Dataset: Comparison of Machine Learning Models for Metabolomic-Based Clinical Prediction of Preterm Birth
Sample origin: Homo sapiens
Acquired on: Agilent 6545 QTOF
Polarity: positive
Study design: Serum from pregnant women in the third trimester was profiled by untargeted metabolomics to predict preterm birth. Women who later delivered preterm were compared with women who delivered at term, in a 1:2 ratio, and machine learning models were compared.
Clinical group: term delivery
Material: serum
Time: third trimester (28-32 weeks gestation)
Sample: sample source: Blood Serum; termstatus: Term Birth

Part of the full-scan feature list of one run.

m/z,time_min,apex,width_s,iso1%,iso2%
182.950,1.19,7.6e2,8,-,-
215.069,1.20,1.4e3,4,-,-
147.030,1.20,7.0e2,7,-,-
286.044,1.20,8.4e2,5,-,-
94.504,1.22,1.2e3,7,-,-
89.507,1.23,1.8e3,5,-,-
191.971,1.23,7.7e2,5,-,-
137.019,1.23,7.6e2,6,-,-
269.054,1.23,3.4e3,5,-,-
192.979,1.23,2.6e3,5,-,-
158.044,1.23,1.5e3,3,-,-
66.004,1.23,1.5e3,5,-,-
132.003,1.23,1.1e3,4,-,-
132.987,1.23,8.1e2,3,-,-
145.047,1.23,6.9e2,7,-,-
140.068,1.24,4.0e3,4,-,-
86.517,1.24,1.6e3,6,-,-
68.993,1.24,1.4e3,5,-,-
136.048,1.24,9.1e2,3,-,-
112.990,1.24,8.2e2,7,-,-
270.107,1.24,1.8e3,5,-,-
182.985,1.24,7.9e2,5,-,-
324.127,1.25,1.6e3,3,-,-
221.032,1.25,2.4e3,8,-,-
219.083,1.25,1.8e3,7,-,-
140.031,1.25,8.9e2,5,-,-
231.083,1.26,3.4e3,8,11,-
205.067,1.26,3.1e3,4,11,-
157.046,1.26,2.1e3,3,-,-
152.031,1.26,2.1e3,4,-,-
174.991,1.26,1.9e3,8,-,-
230.063,1.26,1.6e3,3,-,-
308.133,1.26,1.1e3,3,21,-
240.083,1.26,1.1e3,4,-,-
172.040,1.26,9.3e2,5,-,-
287.649,1.26,7.6e2,4,-,-
233.981,1.26,6.7e2,4,-,-
159.027,1.27,4.3e3,8,-,-
174.149,1.27,3.6e3,3,12,-
156.076,1.27,3.2e3,3,-,-
204.064,1.27,2.7e3,3,-,-
299.195,1.27,2.5e3,3,19,-
241.154,1.27,2.0e3,6,24,-
153.040,1.27,1.9e3,4,-,-
216.123,1.27,1.8e3,3,-,-
318.078,1.27,1.7e3,3,-,-
110.071,1.27,1.6e3,4,-,-
158.082,1.27,1.5e3,3,-,-
147.075,1.27,1.5e3,4,-,-
219.099,1.27,1.4e3,3,-,-
102.054,1.27,1.4e3,3,-,-
146.091,1.27,1.3e3,3,-,-
187.107,1.27,1.3e3,3,-,-
247.078,1.27,1.3e3,6,-,-
284.169,1.27,1.3e3,2,-,-
208.068,1.27,1.2e3,3,-,-
305.083,1.27,1.1e3,3,-,-
116.106,1.27,1.1e3,3,-,-
267.058,1.27,1.0e3,2,-,-
231.047,1.27,9.9e2,3,-,-
119.036,1.27,9.7e2,6,-,-
162.076,1.27,9.6e2,3,-,-
386.199,1.27,9.4e2,2,-,-
190.053,1.27,9.2e2,3,-,-
337.147,1.27,9.0e2,4,-,-
228.122,1.27,9.0e2,3,-,-
224.062,1.27,8.4e2,3,-,-
339.138,1.27,8.1e2,2,-,-
254.123,1.27,7.9e2,3,-,-
388.228,1.27,7.7e2,2,-,-
222.130,1.27,7.6e2,3,-,-
310.144,1.27,7.2e2,3,-,-
194.618,1.27,7.1e2,3,-,-
132.065,1.27,7.0e2,4,-,-
157.097,1.27,6.9e2,3,-,-
174.077,1.27,6.9e2,3,-,-
250.127,1.27,6.8e2,3,-,-
247.129,1.27,6.8e2,3,-,-
224.148,1.27,6.6e2,2,-,-
211.068,1.27,6.5e2,4,-,-
171.112,1.27,6.5e2,4,-,-
282.094,1.27,6.5e2,3,-,-
155.081,1.27,6.5e2,5,-,-
153.102,1.27,6.3e2,4,-,-
126.025,1.27,6.2e2,6,-,-
202.107,1.27,5.0e3,3,11,-
91.054,1.27,4.9e3,3,-,-
147.043,1.27,4.9e3,3,10,-
217.068,1.27,4.9e3,8,-,-
113.107,1.27,4.1e3,3,-,-
344.133,1.27,3.9e3,3,17,-
216.097,1.27,3.8e3,3,-,-
186.112,1.27,3.7e3,3,-,-
148.096,1.27,3.4e3,4,-,-
95.049,1.27,3.3e3,3,-,-
208.153,1.27,2.8e3,3,-,-
234.097,1.27,2.4e3,3,15,-
166.085,1.27,2.4e3,4,-,-
312.110,1.27,2.3e3,3,-,-
176.091,1.27,2.2e3,3,-,-
259.128,1.27,2.2e3,3,-,-
160.107,1.27,2.2e3,5,-,-
144.101,1.27,2.1e3,4,-,-
242.100,1.27,2.0e3,4,-,-
128.070,1.27,1.9e3,3,-,-
158.117,1.27,1.9e3,3,-,-
152.069,1.27,1.7e3,4,-,-
244.124,1.27,1.6e3,3,-,-
172.096,1.27,1.6e3,4,-,-
246.097,1.27,1.5e3,3,-,-
315.190,1.27,1.5e3,3,21,-
234.133,1.27,1.4e3,3,20,-
318.118,1.27,1.4e3,2,-,-
200.102,1.27,1.4e3,2,-,-
214.106,1.27,1.3e3,3,-,-
154.084,1.27,1.2e3,12,-,-
293.169,1.27,1.2e3,3,-,-
210.111,1.27,1.2e3,4,-,-
172.133,1.27,1.2e3,3,-,-
191.021,1.27,1.2e3,4,-,-
206.138,1.27,1.1e3,3,-,-
206.101,1.27,1.1e3,3,-,-
203.138,1.27,1.1e3,4,-,-
200.126,1.27,1.1e3,3,-,-
227.102,1.27,1.1e3,3,-,-
126.065,1.27,1.0e3,3,-,-
299.028,1.27,8.9e2,4,-,-
217.097,1.27,8.9e2,4,-,-
113.031,1.27,8.8e2,10,-,-
226.045,1.27,8.6e2,5,-,-
214.141,1.27,8.2e2,4,-,-
225.122,1.27,8.0e2,3,-,-
176.127,1.27,8.0e2,3,-,-
84.044,1.27,7.8e2,3,-,-
197.090,1.27,7.4e2,3,-,-
139.050,1.27,7.3e2,4,-,-
201.123,1.27,7.3e2,3,-,-
209.089,1.27,7.2e2,6,-,-
267.169,1.27,7.1e2,4,-,-
340.149,1.27,7.1e2,2,-,-
236.112,1.27,7.1e2,3,-,-
217.123,1.27,6.8e2,3,-,-
224.089,1.27,6.5e2,3,-,-
323.194,1.27,6.4e2,3,-,-
231.136,1.27,6.4e2,3,-,-
170.091,1.27,6.3e2,6,-,-
325.156,1.27,6.2e2,2,-,-
232.117,1.28,4.9e3,3,16,-
124.086,1.28,3.5e3,4,-,-
104.052,1.28,3.0e3,4,-,-
110.059,1.28,1.9e3,5,-,-
215.138,1.28,1.8e3,3,-,-
189.125,1.28,1.7e3,2,-,-
204.123,1.28,1.7e3,6,-,-
248.112,1.28,1.5e3,3,-,-
156.101,1.28,1.4e3,4,-,-
236.998,1.28,1.3e3,5,-,-
227.138,1.28,1.3e3,3,-,-
114.054,1.28,1.3e3,4,-,-
100.075,1.28,1.2e3,3,-,-
198.112,1.28,1.2e3,3,-,-
233.099,1.28,1.1e3,8,-,-
297.179,1.28,1.1e3,3,-,-
230.112,1.28,1.1e3,3,-,-
184.058,1.28,1.1e3,10,-,-
326.122,1.28,1.0e3,3,-,-
246.133,1.28,1.0e3,4,-,-
171.148,1.28,1.0e3,3,-,-
146.117,1.28,8.7e2,4,-,-
275.121,1.28,8.6e2,3,-,-
190.143,1.28,8.5e2,3,-,-
212.089,1.28,8.2e2,6,-,-
381.134,1.28,7.9e2,3,-,-
288.145,1.28,7.9e2,3,-,-
219.017,1.28,7.3e2,6,-,-
184.106,1.28,7.2e2,3,-,-
102.127,1.28,6.9e2,4,-,-
139.074,1.28,6.5e2,5,-,-
110.975,1.28,6.4e2,8,-,-
104.070,1.28,6.4e2,6,-,-
95.024,1.28,6.4e2,5,-,-
56.049,1.28,6.3e2,3,-,-
254.100,1.28,6.2e2,5,-,-
89.070,1.28,3.7e3,5,-,-
180.101,1.28,2.6e3,4,-,-
138.090,1.28,2.6e3,5,-,-
261.093,1.28,1.4e3,8,-,-
143.032,1.28,1.3e3,7,-,-
153.064,1.28,1.2e3,6,-,-
273.093,1.28,1.1e3,8,-,-
230.137,1.28,1.1e3,4,-,-
226.107,1.28,9.7e2,4,-,-
125.073,1.28,7.7e2,4,-,-
258.132,1.28,7.3e2,3,-,-
263.109,1.28,6.9e2,5,-,-
276.215,1.29,3.8e3,4,14,-
316.135,1.29,2.3e3,4,18,-
111.053,1.29,1.2e3,5,-,-
184.087,1.29,8.4e2,3,-,-
251.043,1.29,6.6e2,3,-,-
243.136,1.29,6.6e2,5,-,-
305.119,1.29,1.2e3,5,-,-
214.068,1.30,3.5e3,8,-,-
245.099,1.30,1.9e3,8,-,-
138.052,1.30,1.8e3,10,-,-
242.138,1.30,6.6e2,8,-,-
162.017,1.30,6.2e2,8,-,-
244.993,1.32,2.8e3,13,-,-
156.137,1.32,2.1e3,8,-,-
234.999,1.32,1.1e3,6,-,-
176.030,1.32,9.4e2,8,-,-
193.973,1.32,1.4e3,6,-,-
170.012,1.32,9.3e2,8,-,-
159.062,1.33,3.7e3,6,-,-
229.068,1.35,3.8e3,8,-,-
337.040,1.36,1.1e3,13,-,-
200.089,1.36,3.7e3,8,11,-
176.066,1.38,9.5e2,7,-,-
115.075,1.38,7.1e2,8,-,-
213.036,1.39,1.8e3,6,-,-
94.504,1.42,8.8e2,12,-,-
192.979,1.43,1.4e3,12,-,-
112.530,1.43,7.1e2,12,-,-
269.053,1.43,1.0e3,10,-,-
137.019,1.44,7.6e2,11,-,-
244.079,1.44,6.7e2,11,-,-
188.000,1.46,8.9e2,10,-,-
172.058,1.47,1.8e3,5,-,-
219.017,1.47,7.4e2,6,-,-
86.517,1.48,1.9e3,11,-,-
117.054,1.48,9.1e2,4,-,-
97.969,1.48,7.4e2,10,-,-
81.520,1.48,6.4e2,9,-,-
141.958,1.48,4.3e3,104,-,-
133.033,1.48,2.2e3,6,-,-
224.127,1.48,1.1e3,6,-,-
66.004,1.49,1.4e3,12,-,-
146.117,1.49,6.5e2,6,-,-
175.059,1.50,7.3e2,5,-,-
213.123,1.51,2.2e3,7,16,-
176.030,1.51,7.6e2,5,-,-
154.047,1.51,4.0e3,16,-,-
215.088,1.51,2.1e3,8,-,-
249.028,1.51,9.5e2,5,-,-
162.997,1.51,7.5e2,6,-,-
240.122,1.52,7.0e2,6,-,-
258.133,1.52,6.2e2,13,-,-
327.190,1.53,1.2e3,9,-,-
196.097,1.53,8.3e2,5,-,-
291.069,1.54,1.9e3,7,-,-
295.157,1.54,2.2e3,9,-,-
280.091,1.54,1.0e3,7,-,-
316.135,1.55,3.5e3,6,-,-
250.104,1.55,1.5e3,5,-,-
282.190,1.56,1.3e3,5,-,-
232.026,1.56,6.7e2,6,-,-
176.066,1.56,3.4e3,6,10,-
154.084,1.56,2.8e3,5,-,-
262.096,1.56,1.2e3,7,-,-
216.054,1.57,1.3e3,7,-,-
109.076,1.57,2.2e3,5,-,-
365.140,1.57,9.0e2,8,-,-
312.119,1.58,1.0e3,6,-,-
128.070,1.59,4.0e3,6,10,-
243.083,1.59,2.9e3,11,12,-
100.075,1.59,6.7e2,11,-,-
108.042,1.60,3.6e3,6,-,-
261.093,1.60,2.0e3,8,-,-
148.096,1.60,7.3e2,5,-,-
163.047,1.60,1.1e3,7,-,-
102.127,1.60,6.6e2,7,-,-
170.078,1.61,8.8e2,7,-,-
212.089,1.62,1.8e3,6,-,-
260.112,1.62,1.4e3,6,-,-
234.133,1.63,1.6e3,10,-,-
189.073,1.65,3.3e3,11,-,-
124.075,1.65,9.4e2,6,-,-
155.118,1.65,8.8e2,5,-,-
167.079,1.65,8.9e2,12,-,-
252.089,1.65,7.6e2,9,-,-
150.052,1.68,1.1e3,10,-,-
189.007,1.68,6.8e2,3,-,-
183.062,1.68,6.4e2,14,-,-
241.067,1.70,1.1e3,8,-,-
152.069,1.71,2.5e3,8,-,-
153.065,1.71,2.1e3,7,-,-
225.123,1.71,1.9e3,6,-,-
185.078,1.71,1.7e3,6,-,-
187.058,1.71,4.0e3,7,8,-
245.099,1.72,1.4e3,9,-,-
204.123,1.72,2.5e3,7,-,-
203.088,1.72,8.9e2,8,-,-
247.105,1.72,8.9e2,7,-,-
98.025,1.72,8.1e2,5,-,-
201.073,1.73,1.7e3,17,-,-
88.075,1.73,1.7e3,5,-,-
200.127,1.73,1.2e3,6,-,-
146.117,1.73,9.9e2,5,-,-
213.073,1.73,2.3e3,7,-,-
168.063,1.75,4.4e3,7,-,-
184.058,1.75,2.1e3,7,-,-
165.063,1.76,6.8e2,6,-,-
175.059,1.76,2.8e3,7,10,-
237.034,1.76,1.6e3,6,-,-
162.036,1.76,1.4e3,6,-,-
219.054,1.77,8.8e2,5,-,-
107.541,1.77,7.4e2,5,-,-
69.033,1.78,1.3e3,6,-,-
238.104,1.78,6.6e2,6,-,-
154.047,1.78,3.5e3,7,9,-
109.023,1.78,1.2e3,6,-,-
253.066,1.78,9.4e2,6,-,-
225.054,1.78,7.4e2,6,-,-
113.963,1.79,3.5e3,56,-,-
269.030,1.79,3.1e3,5,-,-
361.076,1.79,1.7e3,6,17,-
293.053,1.79,1.7e3,5,-,-
181.989,1.79,1.1e3,7,-,-
262.013,1.79,7.9e2,4,-,-
205.997,1.79,7.4e2,5,-,-
288.074,1.79,7.2e2,5,-,-
247.048,1.80,3.2e3,5,11,-
166.017,1.80,2.4e3,6,-,-
395.058,1.80,2.2e3,4,15,-
275.047,1.80,2.1e3,5,-,-
97.991,1.80,1.7e3,6,-,-
72.937,1.80,1.6e3,57,-,-
101.950,1.80,1.2e3,7,-,-
56.964,1.80,1.0e3,7,-,-
115.075,1.80,9.6e2,7,-,-
164.920,1.80,9.5e2,6,-,-
351.095,1.80,7.7e2,5,-,-
281.053,1.80,7.7e2,6,-,-
373.076,1.80,6.8e2,5,-,-
233.059,1.80,6.5e2,4,-,-
184.027,1.80,2.1e3,6,-,-
227.052,1.80,1.1e3,11,-,-
69.515,1.80,9.5e2,6,-,-
210.988,1.80,8.0e2,7,-,-
303.035,1.80,8.0e2,8,-,-
241.026,1.80,6.8e2,7,-,-
193.997,1.81,1.8e3,24,-,-
133.051,1.81,1.3e3,5,-,-
217.038,1.81,9.9e2,6,-,-
320.025,1.81,6.3e2,8,-,-
354.007,1.81,6.3e2,4,-,-
131.001,1.81,3.0e3,8,-,-
190.045,1.81,1.4e3,9,-,-
216.123,1.81,1.3e3,9,-,-
190.107,1.81,8.9e2,8,-,-
339.095,1.81,7.7e2,5,-,-
143.001,1.81,7.3e2,7,-,-
327.094,1.82,6.4e2,8,-,-
95.527,1.83,6.4e2,6,-,-
203.139,1.83,3.0e3,7,12,-
141.049,1.83,1.2e3,7,-,-
299.106,1.84,1.4e3,5,-,-
89.059,1.84,6.7e2,9,-,-
189.050,1.85,1.1e3,8,-,-
293.090,1.85,3.5e3,6,13,-
252.038,1.86,1.7e3,6,-,-
170.071,1.86,8.8e2,4,-,-
284.112,1.87,1.4e3,16,-,-
168.122,1.87,1.3e3,7,-,-
103.086,1.88,1.0e3,6,-,-
125.068,1.88,1.0e3,6,-,-
297.090,1.89,1.1e3,6,-,-
255.083,1.89,7.2e2,13,-,-
157.046,1.90,2.4e3,6,-,-
137.998,1.91,1.2e3,6,-,-
143.068,1.91,3.7e3,7,-,-
217.097,1.91,1.3e3,12,-,-
116.016,1.92,3.8e3,6,-,-
176.127,1.92,1.5e3,7,-,-
124.544,1.92,7.8e2,10,-,-
259.078,1.92,2.1e3,10,13,-
219.017,1.92,6.5e2,8,-,-
275.109,1.93,1.4e3,9,-,-
293.146,1.93,1.2e3,6,-,-
202.107,1.93,6.9e2,8,-,-
133.033,1.93,6.7e2,6,-,-
100.075,1.94,2.2e3,11,-,-
235.034,1.94,1.5e3,3,-,-
210.073,1.94,1.1e3,7,-,-
171.020,1.95,2.5e3,6,-,-
223.105,1.95,2.1e3,6,-,-
90.091,1.96,1.6e3,10,-,-
119.089,1.97,7.6e2,11,-,-
303.103,1.97,6.7e2,10,-,-
277.058,1.97,9.5e2,9,-,-
93.010,1.97,8.4e2,8,-,-
167.002,1.98,1.3e3,6,-,-
168.035,1.98,7.5e2,6,-,-
113.523,1.98,2.7e3,7,-,-
181.058,1.98,1.3e3,6,-,-
231.083,1.99,2.8e3,7,12,-
359.067,1.99,6.7e2,5,-,-
232.117,1.99,6.3e2,17,-,-
139.033,1.99,2.7e3,7,-,-
231.017,1.99,9.6e2,7,-,-
